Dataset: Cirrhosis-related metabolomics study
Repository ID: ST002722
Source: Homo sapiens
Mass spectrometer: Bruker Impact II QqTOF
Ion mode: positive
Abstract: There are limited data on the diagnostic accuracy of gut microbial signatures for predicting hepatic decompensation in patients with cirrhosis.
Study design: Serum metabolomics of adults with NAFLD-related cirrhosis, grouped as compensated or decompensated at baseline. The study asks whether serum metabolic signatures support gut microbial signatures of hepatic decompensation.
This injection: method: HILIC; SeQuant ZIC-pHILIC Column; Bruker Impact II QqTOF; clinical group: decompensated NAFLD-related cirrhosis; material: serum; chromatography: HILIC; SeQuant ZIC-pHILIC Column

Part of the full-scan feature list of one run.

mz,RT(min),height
269.253,1.08,6.6e2
141.117,1.11,7.7e2
305.192,1.11,7.3e2
344.236,1.11,6.8e2
159.070,1.11,6.3e2
416.221,1.11,1.1e3
433.248,1.11,7.8e2
309.233,1.11,5.5e2
199.174,1.11,5.5e2
115.074,1.13,6.4e2
255.236,1.13,5.3e2
339.349,1.15,5.8e2
725.287,1.19,1.6e3
564.353,1.19,7.9e2
369.357,1.19,1.7e3
588.366,1.19,1.3e3
463.294,1.24,1.1e3
546.356,1.24,1.1e3
664.466,1.24,7.5e2
383.336,1.24,6.9e2
248.263,1.24,6.1e2
358.246,1.29,1.1e3
470.249,1.29,8.2e2
412.186,1.29,6.7e2
479.292,1.29,4.9e2
508.324,1.29,4.1e2
315.092,1.33,1.4e3
460.423,1.33,1.0e3
426.200,1.33,7.1e2
559.393,1.33,6.0e2
248.100,1.36,1.3e3
316.200,1.36,1.2e3
497.301,1.36,9.2e2
562.345,1.36,6.3e2
325.221,1.37,1.5e3
456.269,1.37,1.1e3
327.238,1.37,1.0e3
810.402,1.37,9.1e2
472.266,1.37,8.7e2
380.123,1.37,5.8e2
